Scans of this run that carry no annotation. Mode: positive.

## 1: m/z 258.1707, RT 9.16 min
173.933[62]
191.995[81]
201.969[999]
202.949[60]
214.058[45]
219.998[403]
230.041[349]
240.067[46]
242.029[46]

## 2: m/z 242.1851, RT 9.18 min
157.984[51]
171.966[96]
198.052[119]
198.982[52]
200.030[344]
213.037[175]
214.054[999]
214.928[62]
224.005[270]
225.108[65]
225.967[156]
227.001[186]

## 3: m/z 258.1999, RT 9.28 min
173.984[64]
174.944[49]
191.977[45]
201.945[999]
202.989[87]
213.954[47]
216.018[61]
219.961[418]
230.009[340]
241.987[136]

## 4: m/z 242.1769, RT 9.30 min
157.970[101]
171.983[64]
199.065[72]
200.034[235]
213.036[140]
214.028[999]
222.982[126]
223.996[181]
225.979[210]
226.977[130]

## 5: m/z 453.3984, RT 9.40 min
187.027[799]
188.094[201]
197.031[139]
212.106[308]
213.050[139]
225.079[105]
226.073[162]
227.084[247]
355.156[999]
356.208[251]
397.060[240]
434.159[142]
435.136[398]
436.202[119]

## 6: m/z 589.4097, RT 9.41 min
242.050[69]
330.136[91]
372.154[141]
571.228[999]
572.236[494]
573.206[117]

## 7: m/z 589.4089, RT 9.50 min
242.021[77]
258.044[85]
330.024[58]
372.117[61]
530.172[48]
556.037[52]
570.099[166]
571.222[999]
572.195[408]
573.190[325]
580.089[69]
581.584[46]

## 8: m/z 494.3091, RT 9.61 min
184.012[276]
476.254[999]
477.250[323]

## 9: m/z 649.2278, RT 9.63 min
258.040[278]
271.017[128]
331.056[440]
332.068[191]
415.116[220]
588.087[351]
597.210[304]
614.227[381]
615.211[999]
629.133[193]
630.238[192]
631.142[243]
632.234[713]
633.232[367]

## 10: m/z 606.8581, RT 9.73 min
228.956[89]
247.002[102]
265.019[109]
289.194[196]
301.001[159]
443.177[107]
467.217[114]
485.234[215]
535.293[89]
545.166[999]
546.164[380]
547.201[89]
571.317[94]
589.152[136]

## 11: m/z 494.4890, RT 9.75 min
183.992[157]
242.031[159]
258.032[660]
259.017[109]
301.905[123]
388.176[316]
430.042[146]
439.231[166]
475.177[354]
476.182[999]
477.178[867]
478.175[374]
484.163[209]
486.164[311]

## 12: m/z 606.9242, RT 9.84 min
242.057[153]
258.057[308]
301.062[182]
388.131[229]
467.216[131]
485.258[295]
503.064[135]
545.177[999]
546.160[349]
553.250[165]
587.267[506]
588.208[307]
589.273[456]
590.135[217]

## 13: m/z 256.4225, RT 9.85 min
165.116[270]
185.053[262]
190.991[384]
199.989[47]
226.864[128]
236.210[415]
236.834[857]
237.080[787]
238.147[999]
239.178[337]
240.041[78]
241.053[384]

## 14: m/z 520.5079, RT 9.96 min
184.006[237]
502.238[999]
503.269[215]

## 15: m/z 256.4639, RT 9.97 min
144.022[202]
151.991[999]
163.053[168]
181.975[453]
204.210[211]
212.928[244]
226.041[987]
229.866[196]
233.834[364]
237.149[852]
238.024[636]
242.023[431]
244.898[408]
247.866[355]

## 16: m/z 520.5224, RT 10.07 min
184.021[326]
242.042[48]
258.016[92]
501.208[86]
502.233[999]
503.258[255]
504.213[49]
511.090[58]

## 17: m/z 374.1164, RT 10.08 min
139.973[61]
163.154[170]
184.034[374]
187.984[182]
213.105[247]
214.024[79]
332.126[67]
344.163[179]
346.127[492]
347.181[56]
354.207[340]
355.125[89]
356.137[999]
357.177[151]

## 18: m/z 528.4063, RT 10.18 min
242.035[166]
258.050[352]
259.071[113]
294.078[122]
371.075[179]
470.113[111]
509.110[206]
509.311[147]
510.159[312]
511.249[999]
512.241[255]
518.178[131]
519.098[134]
520.214[109]

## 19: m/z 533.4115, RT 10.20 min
198.024[759]
241.999[857]
258.067[496]
300.124[313]
343.018[365]
473.038[444]
485.099[401]
514.275[999]
515.180[806]
516.256[608]
517.201[469]
523.136[590]
523.691[432]
524.162[506]

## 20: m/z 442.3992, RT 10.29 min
180.972[107]
188.091[97]
196.020[116]
211.001[137]
211.959[307]
243.975[83]
258.068[97]
267.987[115]
271.083[144]
284.098[654]
292.986[91]
295.049[999]
296.000[252]
385.149[94]

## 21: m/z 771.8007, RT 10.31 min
565.120[49]
566.073[49]
567.185[122]
579.157[42]
597.141[87]
711.295[214]
712.288[124]
713.398[59]
723.299[46]
741.346[999]
742.310[478]
743.339[121]
753.320[105]
754.240[69]

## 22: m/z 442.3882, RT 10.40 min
271.114[237]
295.056[819]
295.994[331]
381.046[294]
395.132[624]
396.304[218]
397.079[562]
407.104[255]
414.084[314]
423.242[999]
424.153[646]
425.194[886]
427.087[262]
433.111[218]

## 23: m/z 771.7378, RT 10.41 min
565.180[43]
566.178[47]
567.184[85]
595.141[44]
597.193[121]
711.347[200]
712.316[71]
741.333[999]
742.294[405]
743.320[145]
753.262[65]

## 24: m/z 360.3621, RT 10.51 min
156.032[47]
170.048[48]
175.097[162]
177.181[81]
186.024[61]
332.164[376]
333.171[71]
342.128[999]
343.135[243]

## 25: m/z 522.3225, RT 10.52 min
183.993[999]
242.048[241]
258.042[93]
374.160[133]
456.053[87]
480.039[82]
493.569[96]
503.174[204]
504.265[990]
505.227[611]
506.288[84]
506.573[125]
512.590[201]
513.103[132]

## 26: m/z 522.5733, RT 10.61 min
184.007[243]
504.289[999]
505.258[257]
506.265[43]

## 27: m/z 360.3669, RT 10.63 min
175.125[113]
177.105[52]
332.159[391]
333.140[100]
342.111[999]
343.114[208]

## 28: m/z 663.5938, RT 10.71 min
258.014[526]
358.126[242]
430.217[907]
431.138[385]
551.275[716]
591.181[999]
592.139[384]
607.272[604]
615.229[274]
627.192[219]
644.172[268]
645.235[675]
646.202[699]
647.179[250]

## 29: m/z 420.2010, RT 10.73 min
172.006[589]
190.043[386]
203.072[420]
213.113[456]
235.161[360]
242.035[334]
273.124[991]
285.082[766]
330.149[392]
400.243[878]
401.075[454]
401.263[399]
402.160[999]
403.064[554]

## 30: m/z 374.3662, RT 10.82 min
170.035[75]
175.109[158]
176.146[41]
177.090[50]
183.996[47]
200.004[75]
346.182[280]
347.184[66]
356.124[999]
357.144[232]

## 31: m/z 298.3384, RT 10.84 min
100.115[158]
180.042[461]
199.897[204]
218.034[126]
219.099[340]
260.897[204]
267.991[230]
278.122[332]
279.144[999]
279.881[369]
280.092[596]
281.039[184]
284.052[136]
296.159[128]

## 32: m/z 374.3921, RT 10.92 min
170.010[72]
175.098[156]
177.155[45]
200.043[76]
346.166[244]
347.180[48]
356.144[999]
357.143[264]

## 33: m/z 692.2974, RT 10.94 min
201.951[67]
246.994[44]
258.025[612]
259.045[102]
287.055[999]
287.993[84]
305.042[534]
669.439[42]
672.226[112]
673.198[72]
674.249[92]
675.170[59]

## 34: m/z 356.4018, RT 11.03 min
143.979[217]
156.016[229]
213.090[331]
260.072[175]
281.079[170]
288.111[196]
300.103[364]
301.083[211]
302.090[999]
303.104[382]
314.110[669]
315.052[181]
326.119[375]
338.143[201]

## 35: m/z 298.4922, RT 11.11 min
163.053[530]
197.052[368]
268.485[999]
270.584[216]
280.985[96]
282.428[322]

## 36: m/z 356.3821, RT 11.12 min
144.025[378]
156.013[225]
183.978[356]
187.097[194]
213.079[359]
281.088[251]
300.099[299]
302.111[999]
303.071[468]
308.062[196]
314.054[580]
315.069[409]
326.132[219]
338.168[193]

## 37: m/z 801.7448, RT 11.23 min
428.095[108]
430.137[184]
597.095[59]
637.111[85]
638.159[93]
741.270[307]
742.356[87]
753.316[61]
769.325[83]
770.287[853]
771.248[999]
772.253[453]
773.267[215]
783.216[55]

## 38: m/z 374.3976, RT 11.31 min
144.015[51]
147.108[60]
169.991[61]
175.131[159]
176.115[48]
177.117[57]
184.023[57]
189.079[50]
200.024[66]
205.117[40]
346.165[329]
347.200[83]
356.148[999]
357.142[317]

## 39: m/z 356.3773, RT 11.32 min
141.947[139]
184.084[326]
213.065[258]
214.062[185]
227.111[172]
300.004[217]
301.126[140]
302.110[999]
303.069[390]
314.074[490]
315.111[245]
326.187[143]
327.109[134]
338.177[192]

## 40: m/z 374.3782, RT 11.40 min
144.051[55]
170.058[63]
175.103[183]
177.116[44]
184.059[62]
200.027[88]
346.148[367]
347.150[57]
356.150[999]
357.143[264]

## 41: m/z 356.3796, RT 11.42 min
144.082[237]
170.022[210]
173.103[277]
184.064[196]
213.130[420]
227.090[185]
260.083[190]
281.113[198]
288.058[199]
300.085[341]
302.103[999]
314.092[861]
326.153[410]
338.155[363]

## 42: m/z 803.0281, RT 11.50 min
427.165[149]
428.089[145]
429.133[129]
430.104[334]
637.127[395]
638.147[373]
639.122[204]
741.317[164]
743.255[130]
770.308[979]
771.272[999]
772.260[308]
773.273[387]
774.248[123]

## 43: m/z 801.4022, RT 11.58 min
427.098[273]
624.145[178]
626.130[147]
637.123[541]
638.118[628]
741.272[148]
752.275[194]
753.242[134]
770.268[999]
771.237[655]
772.272[188]
782.278[197]
783.254[188]
785.228[152]

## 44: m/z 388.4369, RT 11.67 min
170.005[102]
177.061[46]
183.968[77]
189.123[153]
191.105[193]
199.975[43]
342.150[58]
358.137[42]
360.174[963]
361.155[160]
370.157[999]
371.192[227]

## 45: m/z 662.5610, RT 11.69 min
218.065[112]
236.041[50]
336.110[847]
337.112[225]
354.083[88]
449.183[242]
450.203[58]
549.233[999]
550.169[228]
551.257[48]
643.208[46]

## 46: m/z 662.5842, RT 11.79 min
218.103[153]
336.130[695]
337.122[196]
350.121[137]
449.155[239]
535.208[312]
536.178[104]
549.225[999]
550.251[308]
551.236[163]
596.167[120]
643.275[113]
644.157[129]
645.216[110]

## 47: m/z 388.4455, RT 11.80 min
184.008[72]
189.124[116]
198.060[46]
199.921[41]
219.131[51]
290.075[43]
328.065[57]
360.162[522]
361.128[89]
370.197[999]
371.155[242]

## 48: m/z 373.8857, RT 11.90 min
170.014[64]
175.113[184]
177.175[59]
199.994[62]
328.211[133]
344.166[112]
346.158[268]
347.139[77]
354.125[76]
356.153[999]
357.145[209]

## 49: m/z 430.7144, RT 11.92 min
311.257[999]
312.189[123]
346.043[52]
370.121[44]
371.065[56]
374.053[46]
393.242[209]
394.330[54]
400.151[46]
402.131[63]
411.277[357]
412.275[202]
413.183[116]
414.356[45]

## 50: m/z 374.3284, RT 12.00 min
144.039[56]
170.024[47]
175.089[138]
177.113[72]
184.034[46]
200.043[63]
249.099[114]
251.116[50]
328.168[76]
344.135[51]
346.158[325]
347.146[68]
356.149[999]
357.152[268]

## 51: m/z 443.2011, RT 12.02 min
273.064[42]
299.114[46]
301.112[55]
313.170[75]
361.140[68]
363.209[67]
379.263[86]
380.268[45]
397.222[67]
407.232[89]
423.249[504]
424.223[272]
425.245[999]
426.258[256]

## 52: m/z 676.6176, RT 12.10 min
218.100[134]
232.088[90]
336.135[999]
337.163[167]
350.137[503]
351.123[117]
354.111[79]
449.200[175]
463.192[329]
464.203[90]
549.219[587]
550.194[137]
563.255[941]
564.259[245]

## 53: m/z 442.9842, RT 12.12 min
303.090[218]
309.994[149]
379.315[162]
380.163[157]
382.168[222]
396.976[204]
397.242[139]
407.210[319]
408.217[219]
423.227[543]
424.218[240]
425.262[999]
426.159[358]
433.203[140]

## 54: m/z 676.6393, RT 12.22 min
232.055[151]
336.072[757]
337.081[149]
350.132[444]
351.093[128]
354.133[118]
368.085[114]
445.238[121]
449.218[141]
463.230[221]
549.219[726]
550.222[143]
563.217[999]
564.186[174]

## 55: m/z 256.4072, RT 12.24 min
100.090[676]
111.022[268]
116.050[999]
130.076[828]
149.084[411]
157.083[566]
158.136[504]
172.116[281]
186.078[553]
200.067[278]
201.928[692]
214.179[426]
233.833[343]
237.114[670]

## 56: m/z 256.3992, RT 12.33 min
102.085[95]
109.025[50]
111.122[49]
123.096[63]
135.051[54]
139.101[56]
149.077[61]
171.138[66]
185.093[80]
186.133[58]
219.147[421]
220.151[63]
237.149[999]
238.178[190]

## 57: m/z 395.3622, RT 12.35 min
241.026[107]
251.096[279]
253.100[106]
269.131[329]
293.181[311]
307.170[221]
311.182[999]
312.180[227]
325.186[128]
335.190[104]
375.243[157]
376.297[116]
377.264[936]
378.283[285]

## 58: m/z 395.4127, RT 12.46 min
211.166[180]
226.143[175]
251.144[292]
269.062[462]
293.057[342]
310.141[230]
311.175[999]
325.093[520]
335.192[187]
376.254[452]
376.663[165]
377.147[762]
377.307[418]
378.341[534]

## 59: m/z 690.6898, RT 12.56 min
218.073[79]
232.070[151]
336.087[466]
337.096[95]
350.133[964]
351.116[155]
368.160[88]
463.195[361]
477.253[145]
491.172[103]
563.231[999]
564.243[229]
577.224[514]
578.273[147]

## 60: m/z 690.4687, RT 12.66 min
218.031[127]
232.057[154]
336.142[582]
337.129[93]
350.091[999]
351.110[180]
463.192[267]
477.214[116]
524.271[256]
524.774[131]
563.228[942]
564.207[336]
577.213[514]
578.244[104]

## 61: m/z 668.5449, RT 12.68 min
195.999[214]
199.963[147]
210.061[926]
211.083[137]
228.076[339]
337.114[999]
339.087[140]
441.172[207]
541.182[319]
555.250[146]
566.968[126]
626.173[134]
640.220[140]
651.394[122]

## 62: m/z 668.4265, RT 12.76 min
196.099[233]
210.081[999]
228.104[429]
258.011[617]
337.048[474]
339.114[302]
375.238[230]
434.286[272]
441.183[197]
541.222[277]
631.311[237]
649.287[794]
650.289[458]
651.272[378]

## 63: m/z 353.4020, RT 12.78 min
109.147[218]
189.007[198]
251.906[169]
253.015[220]
257.960[208]
262.834[242]
295.147[288]
297.024[246]
316.240[203]
334.126[999]
335.091[628]
336.140[931]
337.740[301]
339.125[299]

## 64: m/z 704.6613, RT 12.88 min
232.051[160]
250.086[55]
350.117[999]
351.126[170]
368.109[73]
477.194[319]
577.245[988]
578.238[275]

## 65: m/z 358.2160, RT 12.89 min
127.959[44]
154.024[106]
168.094[93]
175.074[94]
177.116[124]
184.083[76]
205.109[80]
231.119[56]
328.139[67]
330.140[618]
331.173[137]
338.179[69]
340.145[999]
341.131[267]

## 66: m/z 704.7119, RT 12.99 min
232.072[107]
350.113[843]
351.150[188]
368.178[125]
477.194[293]
478.197[64]
577.237[999]
578.220[178]

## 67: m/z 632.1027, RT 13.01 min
273.005[470]
314.046[419]
315.105[304]
329.111[999]
330.081[471]
331.141[889]
359.135[340]
491.233[283]
493.186[330]
577.246[308]
613.306[640]
614.261[313]
615.357[277]
616.331[408]

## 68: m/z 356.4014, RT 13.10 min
166.123[59]
168.038[82]
173.120[49]
225.122[76]
280.073[53]
281.145[184]
282.124[40]
299.143[45]
310.191[43]
328.143[999]
329.157[185]
338.132[481]
339.149[156]

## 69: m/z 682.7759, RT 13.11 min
200.102[131]
210.053[999]
211.048[123]
228.058[425]
229.079[46]
328.134[55]
455.166[203]
463.116[40]
472.973[54]
555.213[387]
556.260[199]
648.322[50]
654.255[70]
655.415[57]

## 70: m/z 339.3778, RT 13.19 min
171.057[46]
195.123[48]
199.078[53]
213.066[70]
223.190[61]
227.055[59]
241.133[112]
251.178[45]
255.160[88]
269.124[70]
303.279[305]
304.281[67]
321.238[999]
322.243[170]

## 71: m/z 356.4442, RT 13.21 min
166.088[48]
168.072[63]
173.043[46]
175.061[77]
181.988[59]
201.175[51]
225.069[53]
262.997[48]
281.133[90]
310.121[90]
328.151[999]
329.240[63]
338.114[564]
339.140[120]

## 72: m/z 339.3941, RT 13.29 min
127.063[64]
163.145[74]
185.040[56]
199.108[61]
213.081[86]
223.109[67]
227.107[142]
241.160[79]
269.150[92]
283.097[87]
284.076[63]
303.270[382]
321.234[999]
322.177[109]

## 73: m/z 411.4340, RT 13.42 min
173.016[60]
187.125[81]
190.018[140]
191.046[151]
214.232[63]
215.076[89]
267.085[82]
269.045[99]
283.136[218]
283.973[90]
309.158[107]
351.084[73]
393.213[999]
394.212[154]

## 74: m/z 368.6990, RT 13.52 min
171.956[210]
177.021[555]
190.010[229]
199.994[999]
228.023[160]
243.209[136]
255.116[194]
261.167[153]
269.031[215]
324.337[411]
325.252[240]
339.105[133]
349.216[526]
351.187[234]

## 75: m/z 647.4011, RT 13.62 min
234.981[174]
258.111[83]
291.109[123]
329.077[217]
347.101[232]
385.193[393]
386.101[94]
441.220[999]
442.185[207]
591.320[569]
592.318[255]
601.142[87]
629.263[360]
630.380[174]

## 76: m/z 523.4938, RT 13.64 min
242.024[324]
365.254[155]
403.182[168]
463.218[999]
464.233[304]
465.284[100]
482.200[95]
504.251[81]
505.175[169]
506.209[133]
507.312[117]
512.951[181]
513.354[120]
513.762[162]

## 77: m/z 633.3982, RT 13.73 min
499.145[57]
601.216[999]
602.169[499]
603.176[101]

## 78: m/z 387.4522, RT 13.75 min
240.934[83]
242.959[41]
246.971[63]
254.060[221]
255.086[53]
267.255[57]
341.270[999]
342.257[198]

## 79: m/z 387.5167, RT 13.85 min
233.034[43]
240.859[68]
246.922[69]
254.067[272]
341.264[999]
342.283[198]
352.147[41]
354.915[48]
368.209[41]
370.130[48]

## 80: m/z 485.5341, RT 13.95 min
257.147[473]
305.063[674]
342.116[394]
386.287[433]
414.334[448]
423.359[470]
459.366[440]
460.209[395]
465.989[581]
466.325[999]
467.241[707]
467.568[502]
469.148[435]
474.803[928]

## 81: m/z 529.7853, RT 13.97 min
149.176[282]
244.116[405]
360.005[245]
394.209[318]
446.063[329]
473.322[338]
483.260[246]
507.201[253]
510.506[279]
511.217[999]
512.240[357]
513.079[338]
515.452[473]
520.664[265]

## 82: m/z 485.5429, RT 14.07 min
228.104[445]
256.162[539]
305.049[399]
313.206[794]
343.093[402]
413.145[666]
423.181[311]
424.221[330]
439.136[428]
441.324[542]
443.209[292]
466.274[973]
467.332[999]
468.211[505]

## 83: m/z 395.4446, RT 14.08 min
211.089[93]
241.135[100]
251.124[315]
253.110[108]
269.122[319]
293.166[366]
297.196[94]
307.127[152]
308.127[100]
311.145[999]
312.234[225]
325.169[180]
377.217[866]
378.319[334]

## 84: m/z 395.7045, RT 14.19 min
145.044[164]
159.042[191]
201.134[158]
241.104[229]
255.133[265]
269.127[332]
283.163[354]
293.145[257]
297.199[269]
307.166[202]
311.157[999]
325.244[191]
377.246[778]
378.218[216]

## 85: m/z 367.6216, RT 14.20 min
177.091[43]
185.109[65]
199.106[45]
213.145[57]
227.120[65]
241.136[87]
251.162[49]
255.128[90]
269.147[87]
283.126[88]
331.295[288]
332.302[48]
349.291[999]
350.294[237]

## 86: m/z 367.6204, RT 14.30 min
135.057[61]
177.015[147]
181.089[64]
182.960[133]
185.068[148]
206.898[92]
241.126[90]
251.097[108]
255.175[105]
269.048[91]
283.007[67]
331.318[275]
349.273[999]
350.292[78]

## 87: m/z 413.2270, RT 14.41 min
170.895[60]
188.914[181]
283.188[67]
295.142[55]
301.068[999]
302.041[122]
353.254[50]
389.866[54]
394.236[55]
395.125[191]
395.347[59]
396.239[75]
397.318[49]
403.389[76]

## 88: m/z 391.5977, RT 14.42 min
113.057[105]
148.961[999]
149.993[109]
166.961[286]
167.894[41]
260.240[64]
278.992[329]
280.027[45]

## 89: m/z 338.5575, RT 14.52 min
109.101[82]
135.057[94]
149.073[110]
163.068[94]
177.069[80]
205.105[129]
209.152[85]
212.095[73]
233.185[109]
240.179[110]
303.249[880]
304.239[209]
321.275[999]
322.263[276]

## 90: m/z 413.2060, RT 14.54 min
233.034[208]
284.130[322]
301.022[646]
302.058[322]
309.165[155]
329.108[155]
341.138[164]
353.171[184]
366.365[161]
375.350[179]
393.260[999]
394.285[554]
395.267[670]
396.262[353]

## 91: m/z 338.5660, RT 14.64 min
109.095[59]
111.073[70]
123.118[70]
135.070[104]
149.087[123]
163.115[86]
177.068[86]
191.138[75]
254.167[63]
268.263[59]
303.262[944]
304.279[238]
321.251[999]
322.231[133]

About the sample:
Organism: Fungi
Instrument: amaZon X
Preparation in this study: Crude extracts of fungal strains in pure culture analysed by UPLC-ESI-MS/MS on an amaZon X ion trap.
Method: UPLC-ESI-MS/MS, amaZon X
Material: crude extract of pure fungal culture
Setting: root endosphere isolate
Study: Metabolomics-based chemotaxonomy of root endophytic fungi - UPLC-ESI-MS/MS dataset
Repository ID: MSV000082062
